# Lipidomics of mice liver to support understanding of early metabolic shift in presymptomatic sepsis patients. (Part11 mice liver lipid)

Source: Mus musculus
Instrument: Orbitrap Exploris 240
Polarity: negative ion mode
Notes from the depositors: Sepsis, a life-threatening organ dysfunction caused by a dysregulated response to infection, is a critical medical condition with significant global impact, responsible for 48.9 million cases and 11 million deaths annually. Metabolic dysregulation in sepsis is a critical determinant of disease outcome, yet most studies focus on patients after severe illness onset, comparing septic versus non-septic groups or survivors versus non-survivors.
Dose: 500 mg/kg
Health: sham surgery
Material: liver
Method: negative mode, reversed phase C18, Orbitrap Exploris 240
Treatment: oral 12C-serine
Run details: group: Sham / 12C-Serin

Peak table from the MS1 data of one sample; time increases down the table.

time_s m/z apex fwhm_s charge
1266 850.758 5.2e4 5 -
1266 866.740 4.8e4 7 -
1266 588.837 1.4e5 9 -
1266 876.758 9.1e4 5 -
1266 786.781 7.3e4 7 -
1266 436.884 6.9e4 7 -
1266 662.780 5.8e4 6 -
1266 714.785 5.7e4 5 -
1266 717.794 4.9e4 4 -
1267 420.841 1.5e5 11 -
1267 604.810 5.6e4 7 -
1267 236.930 4.9e4 9 -
1267 934.721 4.9e4 7 -
1268 854.767 6.4e4 5 -
1268 203.941 6.0e4 12 -
1268 634.828 6.4e4 14 1
1268 730.766 5.3e4 7 -
1268 594.793 5.0e4 7 -
1269 452.862 9.6e4 14 -
1269 718.793 7.0e4 13 -
1269 232.922 5.8e4 17 -
1269 220.877 4.7e4 16 -
1270 252.927 9.1e4 15 -
1270 260.873 7.9e4 10 -
1270 384.874 1.3e5 16 -
1271 650.807 6.2e4 16 -
1271 222.878 5.1e4 20 -
1272 200.859 1.7e5 3 -
1272 227.894 1.1e5 8 -
1272 212.911 7.5e4 14 -
1272 219.862 4.8e4 3 -
1272 272.959 1.6e5 27 1
1273 566.841 7.3e4 16 -
1273 498.853 6.0e4 19 -
1274 576.863 1.4e5 21 -
1274 424.911 1.2e5 19 -
1274 582.820 9.2e4 17 -
1274 696.798 5.1e4 15 -
1275 352.853 4.7e4 4 -
1277 356.924 1.1e5 25 1
1277 690.843 5.5e4 14 -
1277 628.811 8.0e4 16 -
1279 592.837 5.2e4 17 -
1280 622.856 7.9e4 19 -
1282 294.893 5.5e4 25 -
1283 650.746 5.0e4 23 -
1284 848.692 4.8e4 12 -
1285 313.968 7.8e4 3 -
1285 227.796 6.9e4 7 -
1289 227.894 2.1e5 3 -
1289 229.921 2.0e5 7 -
1289 241.946 2.0e5 3 -
1289 205.988 1.6e5 3 -
1289 231.918 1.2e5 8 -
1289 239.903 1.0e5 3 -
1289 225.798 8.2e4 17 -
1289 482.811 7.5e4 5 -
1289 420.841 6.5e4 2 -
1289 550.799 5.6e4 7 -
1289 219.862 5.4e4 10 -
1305 780.704 4.7e4 18 -
